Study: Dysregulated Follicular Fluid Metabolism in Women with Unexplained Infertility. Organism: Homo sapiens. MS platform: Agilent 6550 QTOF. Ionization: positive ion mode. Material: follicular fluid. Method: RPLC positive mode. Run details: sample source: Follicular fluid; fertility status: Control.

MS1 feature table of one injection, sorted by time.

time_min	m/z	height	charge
1.41	369.0713	3.9e3	-
1.41	619.1280	3.9e3	-
1.41	641.1099	3.9e3	-
1.41	225.1068	3.8e3	-
1.41	121.0378	3.6e3	-
1.41	424.9954	3.3e3	-
1.41	276.1402	3.3e3	-
1.41	241.0652	3.2e3	-
1.41	202.0458	3.1e3	-
1.41	249.0549	3.0e3	-
1.41	347.0901	2.9e3	-
1.41	104.0686	2.5e3	-
1.41	215.1225	2.4e3	-
1.41	149.0578	2.4e3	-
1.41	147.1112	2.4e3	-
1.41	685.1484	2.3e3	-
1.41	150.0558	2.0e3	-
1.41	360.1619	2.0e3	-
1.41	319.0300	1.7e3	-
1.41	195.0750	1.7e3	-
1.41	253.1021	1.4e3	-
1.41	144.9917	1.3e3	-
1.41	309.1253	1.2e3	-
1.47	153.0636	1.5e4	-
1.47	400.2058	1.0e4	-
1.47	171.0608	1.0e4	-
1.47	335.0907	9.2e3	-
1.47	164.9183	8.3e3	-
1.47	160.1310	7.7e3	-
1.47	381.0315	6.2e3	-
1.47	335.0070	5.3e3	-
1.47	403.0143	5.2e3	-
1.47	213.1065	4.4e3	-
1.47	293.0211	4.2e3	-
1.47	183.0614	3.4e3	-
1.47	140.0711	3.1e3	-
1.47	337.0042	2.3e3	-
1.47	349.0256	2.2e3	-
1.47	195.0963	2.2e3	-
1.47	126.0203	2.1e3	-
1.47	418.0629	2.0e3	-
1.47	199.1278	1.9e3	-
1.47	319.1164	1.9e3	-
1.47	255.1171	1.9e3	-
1.47	209.1120	1.8e3	-
1.47	174.0515	1.6e3	-
1.47	418.9811	1.6e3	-
1.47	392.9654	1.5e3	-
1.47	212.0501	1.4e3	-
1.47	350.9795	1.2e3	-
1.47	394.9628	1.0e3	-
1.47	215.0144	1.0e3	-
1.47	287.0573	9.9e2	-
1.53	203.1469	1.4e4	1
1.53	135.0453	1.1e4	-
1.53	176.0676	6.6e3	-
1.53	197.1123	6.2e3	-
1.53	103.0373	5.4e3	-
1.53	136.0720	4.9e3	-
1.53	320.1928	4.4e3	-
1.53	469.0338	4.2e3	-
1.53	386.0378	4.0e3	-
1.53	256.1122	3.8e3	-
1.53	209.0866	3.3e3	-
1.53	265.1131	3.2e3	-
1.53	229.1374	3.1e3	-
1.53	342.0468	3.0e3	-
1.53	343.0919	2.8e3	1
1.53	245.0957	2.2e3	-
1.53	147.0602	2.1e3	-
1.53	145.0792	2.1e3	-
1.53	296.1367	2.0e3	-
1.53	160.0531	2.0e3	-
1.53	185.0399	1.8e3	-
1.53	176.1228	1.8e3	-
1.53	396.9994	1.7e3	-
1.53	142.9369	1.5e3	-
1.53	127.0563	1.4e3	-
1.53	156.1359	1.4e3	-
1.53	305.0482	1.3e3	-
1.53	301.0818	1.3e3	-
1.60	172.0940	1.7e4	-
1.60	170.0574	1.3e4	-
1.60	175.0876	1.0e4	-
1.60	179.0638	7.6e3	-
1.60	230.0949	6.0e3	-
1.60	173.1261	5.6e3	-
1.60	142.0626	5.2e3	-
1.60	158.0814	4.1e3	-
1.60	137.0673	3.5e3	-
1.60	125.0684	3.4e3	-
1.60	129.0197	3.1e3	-
1.60	463.0259	1.9e3	-
1.60	155.0781	1.9e3	-
1.60	155.1152	1.7e3	-
1.60	211.0158	1.6e3	-
1.60	126.0907	1.5e3	-
1.60	180.0631	1.4e3	-
1.60	243.0430	1.4e3	-
1.60	168.0989	1.4e3	-
